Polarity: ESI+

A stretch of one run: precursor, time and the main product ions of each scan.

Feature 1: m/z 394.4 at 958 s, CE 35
strong (>30%): 377.0
weak (<5%): 195.2

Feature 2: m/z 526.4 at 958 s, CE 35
strong (>30%): 327.2 509.0
weak (<5%): 177.1 221.0 309.1

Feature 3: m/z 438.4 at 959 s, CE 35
strong (>30%): 421.0
medium (5-30%): 239.2

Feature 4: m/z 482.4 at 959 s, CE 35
strong (>30%): 283.2 465.1
weak (<5%): 177.1

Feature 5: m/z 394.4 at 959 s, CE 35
strong (>30%): 377.0
weak (<5%): 195.2

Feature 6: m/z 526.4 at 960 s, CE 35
strong (>30%): 327.2 509.1
weak (<5%): 177.1 221.2 239.2

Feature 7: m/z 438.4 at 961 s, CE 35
strong (>30%): 421.0
medium (5-30%): 239.2

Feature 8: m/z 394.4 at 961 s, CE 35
strong (>30%): 377.0
weak (<5%): 195.2

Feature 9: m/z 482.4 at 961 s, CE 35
strong (>30%): 283.2 465.0
weak (<5%): 177.1

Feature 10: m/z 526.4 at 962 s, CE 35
strong (>30%): 327.2 509.0
weak (<5%): 177.2 221.1 239.2 309.1

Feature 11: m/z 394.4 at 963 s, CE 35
strong (>30%): 377.0
weak (<5%): 195.2

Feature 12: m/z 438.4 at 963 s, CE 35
strong (>30%): 421.0
medium (5-30%): 239.2

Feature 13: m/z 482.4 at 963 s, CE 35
strong (>30%): 283.2 465.1
weak (<5%): 177.2

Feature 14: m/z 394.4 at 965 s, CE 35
strong (>30%): 377.0
weak (<5%): 195.2

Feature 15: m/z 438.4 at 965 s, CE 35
strong (>30%): 421.0
medium (5-30%): 239.2

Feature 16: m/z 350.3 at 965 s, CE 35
strong (>30%): 332.4 333.1
medium (5-30%): 151.1
weak (<5%): 319.1

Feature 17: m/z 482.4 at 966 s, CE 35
strong (>30%): 283.2 465.0
weak (<5%): 177.1

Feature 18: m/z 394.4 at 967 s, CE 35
strong (>30%): 377.0
weak (<5%): 195.1

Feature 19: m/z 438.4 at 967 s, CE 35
strong (>30%): 421.0
medium (5-30%): 239.2

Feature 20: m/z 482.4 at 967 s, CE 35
strong (>30%): 283.2 465.1
weak (<5%): 177.1

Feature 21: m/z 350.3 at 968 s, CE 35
strong (>30%): 332.4 333.0
medium (5-30%): 151.1
weak (<5%): 319.1

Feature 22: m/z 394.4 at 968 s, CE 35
strong (>30%): 377.0
weak (<5%): 195.2

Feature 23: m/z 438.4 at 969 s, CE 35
strong (>30%): 421.0
medium (5-30%): 239.2

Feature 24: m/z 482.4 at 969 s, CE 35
strong (>30%): 283.2 465.0
weak (<5%): 177.1

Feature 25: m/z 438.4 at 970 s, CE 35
strong (>30%): 421.0
medium (5-30%): 239.2

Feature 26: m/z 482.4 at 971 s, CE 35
strong (>30%): 283.2 465.0
weak (<5%): 177.1

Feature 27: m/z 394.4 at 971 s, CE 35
strong (>30%): 377.0
weak (<5%): 195.1 363.2

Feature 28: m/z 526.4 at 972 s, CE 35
strong (>30%): 327.2 509.0
weak (<5%): 177.1 221.2 309.1

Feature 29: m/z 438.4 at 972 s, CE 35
strong (>30%): 421.0
medium (5-30%): 239.1

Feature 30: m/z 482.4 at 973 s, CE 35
strong (>30%): 283.2 465.1
weak (<5%): 177.1

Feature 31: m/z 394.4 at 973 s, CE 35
strong (>30%): 377.0
weak (<5%): 195.1 363.3

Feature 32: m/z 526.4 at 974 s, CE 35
strong (>30%): 327.2 509.1
weak (<5%): 177.1 221.1 239.3 283.1

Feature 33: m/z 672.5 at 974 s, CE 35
strong (>30%): 459.2
medium (5-30%): 655.2
weak (<5%): 221.1 265.2 309.2 353.2 371.3 415.2 440.9 654.5

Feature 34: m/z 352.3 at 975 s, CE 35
strong (>30%): 335.2
medium (5-30%): 317.4
weak (<5%): 123.2 226.3 299.3

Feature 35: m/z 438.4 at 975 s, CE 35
strong (>30%): 421.0
medium (5-30%): 239.1

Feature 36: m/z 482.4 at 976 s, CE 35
strong (>30%): 283.2 465.0
weak (<5%): 177.1

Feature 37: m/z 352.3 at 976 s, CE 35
strong (>30%): 335.3
medium (5-30%): 317.3
weak (<5%): 123.2 226.3 299.5

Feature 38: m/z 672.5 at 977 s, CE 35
strong (>30%): 459.3
medium (5-30%): 655.2
weak (<5%): 221.0 265.1 309.1 353.1 371.3 415.2 441.1 654.6

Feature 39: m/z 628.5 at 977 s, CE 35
strong (>30%): 415.2
medium (5-30%): 611.2
weak (<5%): 221.1 265.1 309.2 327.2 371.2 397.2 429.1 610.5

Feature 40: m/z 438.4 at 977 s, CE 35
strong (>30%): 421.0
medium (5-30%): 239.1

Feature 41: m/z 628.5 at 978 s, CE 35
strong (>30%): 415.2
medium (5-30%): 611.0
weak (<5%): 221.1 265.1 309.1 327.3 371.2 397.1

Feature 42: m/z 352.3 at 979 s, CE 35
strong (>30%): 335.3
medium (5-30%): 317.3
weak (<5%): 226.3 299.4

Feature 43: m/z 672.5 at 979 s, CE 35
strong (>30%): 459.2
medium (5-30%): 655.3
weak (<5%): 221.1 265.1 309.2 353.2 371.3 415.2 441.1 654.5

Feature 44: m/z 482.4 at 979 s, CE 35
strong (>30%): 283.2 465.2
medium (5-30%): 464.6
weak (<5%): 177.2

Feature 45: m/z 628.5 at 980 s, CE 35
strong (>30%): 415.2
medium (5-30%): 611.2
weak (<5%): 221.0 265.1 309.2 327.2 371.3 397.0

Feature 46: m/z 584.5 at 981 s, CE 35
strong (>30%): 371.2
medium (5-30%): 567.1
weak (<5%): 177.1 221.2 265.2 283.3 327.3 353.2 566.4

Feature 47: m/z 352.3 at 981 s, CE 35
strong (>30%): 335.2
medium (5-30%): 317.4
weak (<5%): 212.3 226.3 299.4

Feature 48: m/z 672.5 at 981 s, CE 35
strong (>30%): 459.3
medium (5-30%): 655.2
weak (<5%): 221.1 265.1 309.2 353.1 371.2 415.3 441.1 654.6

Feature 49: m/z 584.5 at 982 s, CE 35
strong (>30%): 371.2
medium (5-30%): 567.1
weak (<5%): 177.2 221.1 265.2 283.3 327.3 353.1

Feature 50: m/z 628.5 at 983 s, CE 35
strong (>30%): 415.1
medium (5-30%): 611.1
weak (<5%): 221.1 265.0 309.0 327.2 371.3 397.2

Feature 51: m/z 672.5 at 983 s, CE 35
strong (>30%): 459.2
medium (5-30%): 655.1
weak (<5%): 221.1 265.1 309.1 353.1 371.3 415.3 441.1

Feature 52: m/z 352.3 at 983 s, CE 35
strong (>30%): 335.3
medium (5-30%): 317.3 334.7
weak (<5%): 195.3 212.2 226.3 299.3 307.4

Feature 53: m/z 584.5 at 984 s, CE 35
strong (>30%): 371.2
medium (5-30%): 567.1
weak (<5%): 177.2 221.1 265.1 283.3 327.2 353.1 566.5

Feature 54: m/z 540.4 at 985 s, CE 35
strong (>30%): 327.2 523.0
weak (<5%): 177.1 221.2 239.2 283.2

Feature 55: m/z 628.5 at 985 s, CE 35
strong (>30%): 415.2
medium (5-30%): 611.1
weak (<5%): 221.0 265.2 309.1 327.3 371.2 397.2

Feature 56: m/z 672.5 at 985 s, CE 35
strong (>30%): 459.2
medium (5-30%): 655.1
weak (<5%): 221.1 265.1 309.1 327.2 353.2 371.3 415.2 441.1

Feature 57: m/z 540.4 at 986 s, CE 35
strong (>30%): 327.2 523.1
weak (<5%): 177.1 221.1 283.2

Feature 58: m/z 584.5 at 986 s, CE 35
strong (>30%): 371.2
medium (5-30%): 567.0
weak (<5%): 177.2 221.1 265.3 283.3 327.2 353.3

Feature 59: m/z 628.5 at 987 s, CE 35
strong (>30%): 415.2
medium (5-30%): 611.1
weak (<5%): 221.1 265.2 309.1 327.3 371.2 397.1

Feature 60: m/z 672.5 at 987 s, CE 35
strong (>30%): 459.2
medium (5-30%): 655.1
weak (<5%): 221.1 265.1 309.1 327.1 353.1 371.3 415.1 441.1
